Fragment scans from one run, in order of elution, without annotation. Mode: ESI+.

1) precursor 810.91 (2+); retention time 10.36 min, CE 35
736.55 1.000
680.08 0.491
1164.53 0.182
788.15 0.180
666.14 0.138
737.44 0.121
1165.58 0.091
722.33 0.087
1065.46 0.070
680.89 0.062
723.08 0.061
793.62 0.060
1221.58 0.056
727.78 0.055
1222.63 0.050
792.93 0.042
308.17 0.032
1066.52 0.032

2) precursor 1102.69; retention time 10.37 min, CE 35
665.31 1.000
666.41 0.761
1084.65 0.348
647.31 0.287
1044.44 0.235
648.39 0.227
1083.61 0.185
485.32 0.180
486.28 0.158
892.50 0.155
1043.47 0.112
339.06 0.101
607.34 0.095
891.59 0.069
971.51 0.063
893.59 0.062
608.17 0.056
970.45 0.054

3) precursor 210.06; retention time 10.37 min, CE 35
192.96 1.000
174.95 0.052

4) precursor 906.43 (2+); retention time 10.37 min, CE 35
801.51 1.000
857.29 0.484
341.15 0.182
267.13 0.150
819.34 0.066

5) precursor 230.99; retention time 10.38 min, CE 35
213.15 1.000
108.15 0.338
157.21 0.317
125.06 0.242
214.40 0.233
158.12 0.156
148.84 0.140
131.14 0.133
199.27 0.107
175.24 0.096
202.30 0.094
127.23 0.088
145.13 0.081
147.01 0.069
169.07 0.063
116.34 0.062

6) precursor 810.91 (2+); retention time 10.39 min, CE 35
736.61 1.000
680.09 0.536
1164.53 0.142
737.45 0.113
788.58 0.102
1165.56 0.093
723.05 0.091
787.84 0.085
666.62 0.082
722.37 0.075
793.25 0.073
1065.50 0.069
665.83 0.060
1221.60 0.059
680.94 0.055
727.70 0.042
794.06 0.041
1222.58 0.033

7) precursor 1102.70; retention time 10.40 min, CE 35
666.33 1.000
665.28 0.638
648.37 0.292
1084.75 0.270
1044.49 0.234
647.30 0.177
486.30 0.164
485.37 0.159
1084.14 0.135
892.45 0.105
607.19 0.072
608.38 0.066
340.26 0.049
746.43 0.048
1074.57 0.048
339.23 0.047
487.37 0.045
971.15 0.043

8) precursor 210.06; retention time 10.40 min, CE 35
192.95 1.000
174.95 0.060

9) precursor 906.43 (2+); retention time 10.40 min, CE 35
481.57 1.000
1649.82 0.895

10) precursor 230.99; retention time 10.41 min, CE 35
213.10 1.000
199.03 0.517
202.27 0.313
203.02 0.308
156.94 0.220
151.48 0.171
212.44 0.171
201.40 0.163
126.99 0.143
118.44 0.141
69.21 0.131
211.32 0.117
71.17 0.110
184.12 0.100
195.11 0.092
109.12 0.080
117.13 0.077
147.25 0.073

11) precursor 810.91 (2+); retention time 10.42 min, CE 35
736.63 1.000
679.86 0.307
680.50 0.256
788.10 0.179
1164.51 0.174
722.64 0.154
665.97 0.117
1165.50 0.103
1065.58 0.094
737.53 0.064
727.78 0.060
1221.65 0.059
793.24 0.057
794.00 0.053
1222.66 0.046
1066.55 0.042
801.72 0.042
994.41 0.036

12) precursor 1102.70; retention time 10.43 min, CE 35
666.34 1.000
665.27 0.710
1084.55 0.479
1044.45 0.282
648.35 0.222
486.33 0.193
647.48 0.186
485.41 0.113
892.56 0.104
989.45 0.090
971.46 0.087
607.27 0.083
893.43 0.079
608.33 0.077
339.24 0.074
487.21 0.070
1043.50 0.061
536.29 0.038

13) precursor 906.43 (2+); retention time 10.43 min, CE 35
325.24 1.000

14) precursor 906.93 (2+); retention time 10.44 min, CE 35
429.08 1.000

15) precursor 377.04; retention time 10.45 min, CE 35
309.02 1.000
308.00 0.289

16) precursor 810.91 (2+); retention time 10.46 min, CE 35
736.62 1.000
680.08 0.572
1164.62 0.195
722.70 0.144
666.08 0.135
787.86 0.108
1165.55 0.103
788.49 0.101
1065.44 0.089
737.47 0.086
1221.58 0.059
793.12 0.056
680.94 0.052
994.45 0.050
794.11 0.049
1222.63 0.044
1066.54 0.044
727.70 0.037

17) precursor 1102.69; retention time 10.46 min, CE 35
666.32 1.000
665.31 0.624
1084.68 0.333
648.34 0.319
1044.39 0.258
647.32 0.210
486.47 0.179
485.25 0.160
1084.02 0.106
607.25 0.099
892.50 0.098
339.20 0.074
893.48 0.069
487.42 0.055
746.35 0.048
971.49 0.048
608.25 0.047
515.16 0.046

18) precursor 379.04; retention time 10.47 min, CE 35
310.99 1.000
309.95 0.282

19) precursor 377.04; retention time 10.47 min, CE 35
308.98 1.000
308.00 0.272

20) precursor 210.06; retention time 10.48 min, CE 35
192.88 1.000
175.05 0.054

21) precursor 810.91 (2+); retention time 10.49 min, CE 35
736.65 1.000
680.09 0.409
788.10 0.161
1164.53 0.160
1065.55 0.102
1165.56 0.082
665.81 0.061
793.09 0.060
680.93 0.059
666.52 0.058
722.40 0.058
994.41 0.055
723.20 0.054
1221.55 0.054
1222.63 0.045
788.98 0.028
1066.66 0.028
801.78 0.027

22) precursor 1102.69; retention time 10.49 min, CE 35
666.31 1.000
665.22 0.829
1084.70 0.372
648.31 0.281
647.32 0.266
1044.54 0.266
485.33 0.190
486.23 0.168
1083.84 0.137
892.65 0.117
504.36 0.093
633.27 0.074
1043.42 0.071
607.38 0.065
891.48 0.060
971.58 0.059
339.29 0.055
608.44 0.052

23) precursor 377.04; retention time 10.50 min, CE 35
309.04 1.000
308.15 0.396

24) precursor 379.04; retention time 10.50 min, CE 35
310.95 1.000
309.95 0.309

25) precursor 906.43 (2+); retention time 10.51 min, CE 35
341.15 1.000
281.24 0.456

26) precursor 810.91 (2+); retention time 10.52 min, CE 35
736.58 1.000
679.82 0.270
680.54 0.193
788.18 0.188
1164.55 0.157
666.05 0.125
737.45 0.095
1165.60 0.090
1065.47 0.075
722.40 0.074
1221.53 0.073
793.32 0.072
723.13 0.069
1066.40 0.047
801.97 0.041
1222.70 0.039
1166.63 0.035
994.45 0.032

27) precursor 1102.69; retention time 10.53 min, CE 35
666.40 1.000
665.31 0.987
1084.54 0.505
485.28 0.219
647.39 0.213
648.37 0.206
1044.37 0.193
486.25 0.161
1083.43 0.097
893.43 0.094
608.30 0.084
892.50 0.081
1043.40 0.075
339.22 0.075
504.31 0.054
891.35 0.049
971.50 0.048
989.51 0.044

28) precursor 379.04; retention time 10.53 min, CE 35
311.00 1.000
310.01 0.285

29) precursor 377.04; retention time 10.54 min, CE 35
308.98 1.000
308.05 0.387

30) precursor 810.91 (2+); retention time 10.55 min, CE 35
736.58 1.000
680.09 0.557
788.20 0.200
1164.56 0.191
666.10 0.178
737.45 0.119
793.22 0.087
1221.68 0.087
723.04 0.081
1165.57 0.075
1065.53 0.069
722.38 0.060
801.78 0.052
680.99 0.051
1222.63 0.049
994.51 0.049
727.75 0.043
1066.55 0.040

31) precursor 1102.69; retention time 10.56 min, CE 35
666.40 1.000
665.37 0.755
1084.60 0.446
1044.36 0.302
648.39 0.270
647.44 0.196
485.28 0.155
486.35 0.108
892.47 0.100
989.60 0.087
874.41 0.082
487.39 0.072
339.33 0.070
971.73 0.063
357.32 0.058
893.42 0.057
891.77 0.052
608.38 0.051

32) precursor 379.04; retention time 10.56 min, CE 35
311.04 1.000
310.12 0.378

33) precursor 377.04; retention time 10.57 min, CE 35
308.98 1.000
308.00 0.323

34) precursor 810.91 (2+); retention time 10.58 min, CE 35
736.63 1.000
680.09 0.493
722.71 0.193
787.90 0.161
1164.45 0.157
737.42 0.116
1165.60 0.095
665.83 0.095
788.65 0.077
793.20 0.068
1065.47 0.068
680.99 0.058
1221.56 0.058
727.74 0.056
801.78 0.052
1222.59 0.051
666.49 0.049
1066.48 0.044

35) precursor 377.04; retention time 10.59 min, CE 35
308.94 1.000
307.98 0.315

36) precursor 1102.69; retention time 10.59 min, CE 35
666.34 1.000
665.29 0.917
1084.64 0.447
647.35 0.316
1044.46 0.292
486.26 0.252
648.30 0.241
485.38 0.202
1083.71 0.154
892.40 0.121
971.62 0.120
893.33 0.088
1043.40 0.082
607.41 0.075
608.26 0.070
834.31 0.068
1074.62 0.056
891.31 0.056

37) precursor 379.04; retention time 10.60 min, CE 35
311.04 1.000
310.13 0.369

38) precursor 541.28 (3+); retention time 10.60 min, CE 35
736.81 1.000
737.42 0.408
491.75 0.177
509.95 0.102
526.10 0.095
680.40 0.084
498.18 0.048
498.83 0.030
525.16 0.022

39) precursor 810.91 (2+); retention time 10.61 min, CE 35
736.32 1.000
737.15 0.826
679.85 0.603
680.49 0.356
1164.56 0.277
788.09 0.205
722.64 0.199
665.95 0.168
1165.58 0.154
1221.54 0.147
1065.50 0.105
793.68 0.094
727.81 0.092
666.71 0.079
994.44 0.078
1222.49 0.070
789.02 0.052
1066.58 0.052

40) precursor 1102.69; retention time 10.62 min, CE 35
666.38 1.000
665.33 0.768
1084.62 0.361
648.39 0.339
647.32 0.269
1044.62 0.262
486.29 0.203
485.31 0.192
607.36 0.142
893.54 0.128
892.46 0.125
608.46 0.103
971.59 0.102
1083.58 0.088
487.30 0.072
1043.45 0.064
339.20 0.061
504.41 0.061

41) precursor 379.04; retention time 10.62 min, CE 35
311.01 1.000
310.01 0.323

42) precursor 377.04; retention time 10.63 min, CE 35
309.02 1.000
308.16 0.393

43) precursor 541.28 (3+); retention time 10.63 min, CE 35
736.80 1.000
737.45 0.182
491.72 0.128
509.97 0.094
525.98 0.057
680.31 0.054
498.37 0.033
482.39 0.025

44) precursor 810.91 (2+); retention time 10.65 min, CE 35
736.33 1.000
737.03 0.935
679.88 0.509
680.54 0.431
788.14 0.389
1164.63 0.330
722.66 0.231
666.17 0.230
793.35 0.154
1221.59 0.143
1165.63 0.139
1065.51 0.119
1222.59 0.095
1066.47 0.072
727.76 0.064
794.15 0.064
994.47 0.062
308.22 0.056

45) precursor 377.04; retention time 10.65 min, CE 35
308.98 1.000
307.99 0.306

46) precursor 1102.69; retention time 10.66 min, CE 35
666.41 1.000
665.28 1.000
1084.60 0.536
1044.42 0.350
647.31 0.296
648.33 0.287
485.34 0.217
486.29 0.214
339.21 0.152
892.41 0.134
893.51 0.113
607.41 0.105
1083.73 0.103
608.38 0.102
1043.44 0.091
504.31 0.091
971.63 0.068
632.44 0.051

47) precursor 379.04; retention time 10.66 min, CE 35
310.99 1.000
310.01 0.285

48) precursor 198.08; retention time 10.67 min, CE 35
181.05 1.000
152.06 0.444
97.14 0.020

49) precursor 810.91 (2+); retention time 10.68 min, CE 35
736.29 1.000
736.99 0.873
680.05 0.726
788.08 0.281
1164.51 0.249
666.11 0.190
722.59 0.165
1165.54 0.154
1221.58 0.124
1065.47 0.118
793.25 0.100
801.71 0.099
680.92 0.084
1222.62 0.080
727.70 0.069
794.09 0.067
723.48 0.047
994.40 0.047

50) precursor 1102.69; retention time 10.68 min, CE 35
665.26 1.000
666.29 0.999
1084.62 0.452
647.38 0.310
485.35 0.266
1044.50 0.252
648.45 0.208
1083.52 0.153
486.33 0.129
607.27 0.126
971.55 0.107
339.24 0.098
1043.58 0.094
893.41 0.079
608.42 0.078
892.48 0.074
487.42 0.072
372.28 0.065

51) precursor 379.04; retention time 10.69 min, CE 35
311.01 1.000
310.00 0.272

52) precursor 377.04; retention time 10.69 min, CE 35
308.99 1.000
307.95 0.301

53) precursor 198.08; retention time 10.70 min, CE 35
181.01 1.000
152.11 0.446
82.95 0.021

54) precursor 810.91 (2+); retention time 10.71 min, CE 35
736.56 1.000
680.07 0.495
788.12 0.177
1164.54 0.169
737.45 0.145
1165.56 0.099
722.42 0.091
665.87 0.084
1221.56 0.083
793.28 0.076
666.50 0.071
1065.50 0.058
681.05 0.056
727.66 0.054
723.19 0.050
801.70 0.046
994.42 0.043
1222.64 0.042

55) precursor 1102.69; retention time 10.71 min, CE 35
665.24 1.000
666.30 0.824
1084.57 0.389
647.36 0.258
648.39 0.239
1044.34 0.233
486.34 0.198
485.38 0.138
608.42 0.134
1083.57 0.099
339.21 0.094
892.41 0.093
607.31 0.088
1043.36 0.083
372.32 0.071
745.56 0.063
971.53 0.061
598.48 0.052

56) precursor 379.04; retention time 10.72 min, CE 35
311.01 1.000
310.13 0.379

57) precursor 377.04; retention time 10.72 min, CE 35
309.00 1.000
307.97 0.292

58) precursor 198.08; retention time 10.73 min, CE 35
181.04 1.000
152.06 0.401
97.08 0.029

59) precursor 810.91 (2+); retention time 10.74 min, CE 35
736.35 1.000
737.10 0.731
679.83 0.438
680.46 0.370
788.15 0.255
1164.59 0.236
722.65 0.212
666.11 0.192
1165.57 0.130
1065.49 0.127
1221.52 0.103
793.14 0.103
727.73 0.079
801.71 0.069
793.97 0.065
994.38 0.064
1222.58 0.064
1066.49 0.057

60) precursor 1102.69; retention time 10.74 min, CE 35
666.29 1.000
665.28 0.776
1084.47 0.405
1044.43 0.287
647.36 0.220
648.32 0.215
486.30 0.175
485.31 0.158
892.53 0.144
971.57 0.068
607.28 0.063
339.24 0.061
598.43 0.057
989.59 0.055
505.18 0.049
893.57 0.048
632.25 0.046
1043.70 0.045

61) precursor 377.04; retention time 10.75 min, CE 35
309.05 1.000
308.13 0.399

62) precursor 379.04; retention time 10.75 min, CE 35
311.00 1.000
310.17 0.408

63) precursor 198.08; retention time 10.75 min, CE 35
181.02 1.000
152.04 0.418
83.20 0.032
107.12 0.021
97.13 0.021

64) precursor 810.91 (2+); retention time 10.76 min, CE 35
736.68 1.000
680.14 0.522
1164.54 0.171
722.64 0.138
666.11 0.129
788.57 0.113
787.89 0.112
1165.55 0.086
1065.48 0.064
1221.61 0.061
793.21 0.053
994.47 0.045
727.72 0.045
1222.63 0.044
794.12 0.043
1066.54 0.032
439.08 0.025
801.45 0.023

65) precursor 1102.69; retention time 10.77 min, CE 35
666.29 1.000
665.29 0.759
1084.61 0.493
648.31 0.257
486.26 0.250
1044.29 0.204
647.36 0.167
485.33 0.145
892.39 0.138
607.27 0.121
1083.72 0.116
893.32 0.091
1043.56 0.078
608.26 0.075
989.40 0.075
339.19 0.074
598.30 0.071
971.40 0.066

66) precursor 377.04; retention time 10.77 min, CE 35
308.98 1.000
308.01 0.328

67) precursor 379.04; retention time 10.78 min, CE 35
311.04 1.000
310.12 0.390

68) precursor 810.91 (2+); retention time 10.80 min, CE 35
736.34 1.000
737.02 0.704
679.94 0.555
788.15 0.321
1164.57 0.307
680.56 0.293
722.61 0.233
666.09 0.208
1165.62 0.152
793.44 0.136
1065.46 0.132
1221.64 0.115
727.69 0.075
1222.67 0.068
994.36 0.062
1066.56 0.058
789.01 0.051
794.24 0.043

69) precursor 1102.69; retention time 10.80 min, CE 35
666.31 1.000
665.30 0.726
1084.74 0.351
648.28 0.246
1044.47 0.239
485.43 0.226
647.22 0.213
486.32 0.144
608.34 0.111
892.40 0.109
487.24 0.085
1043.65 0.076
971.59 0.075
339.28 0.069
893.48 0.069
1083.54 0.064
607.38 0.058
746.24 0.052

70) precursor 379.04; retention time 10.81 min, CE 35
311.03 1.000
310.02 0.317

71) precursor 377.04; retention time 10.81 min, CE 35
308.97 1.000
308.00 0.310

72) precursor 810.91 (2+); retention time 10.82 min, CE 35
736.56 1.000
679.82 0.297
680.46 0.262
1164.54 0.167
666.08 0.149
722.67 0.133
1165.61 0.104
788.00 0.103
788.64 0.083
1221.61 0.081
793.72 0.079
737.47 0.072
1065.47 0.070
1222.61 0.058
728.12 0.044
1066.45 0.040
994.50 0.039
727.52 0.033

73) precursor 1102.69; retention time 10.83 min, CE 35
665.35 1.000
666.37 0.944
1044.52 0.350
1084.71 0.319
648.23 0.267
647.38 0.228
486.32 0.197
485.35 0.161
1083.96 0.159
607.25 0.138
892.35 0.105
893.44 0.102
339.23 0.089
971.48 0.086
608.37 0.081
487.27 0.070
989.56 0.068
1043.40 0.068

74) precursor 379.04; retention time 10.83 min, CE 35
310.95 1.000
309.97 0.331

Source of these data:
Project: Comparison of leaf metabolites among spinach varieties 2
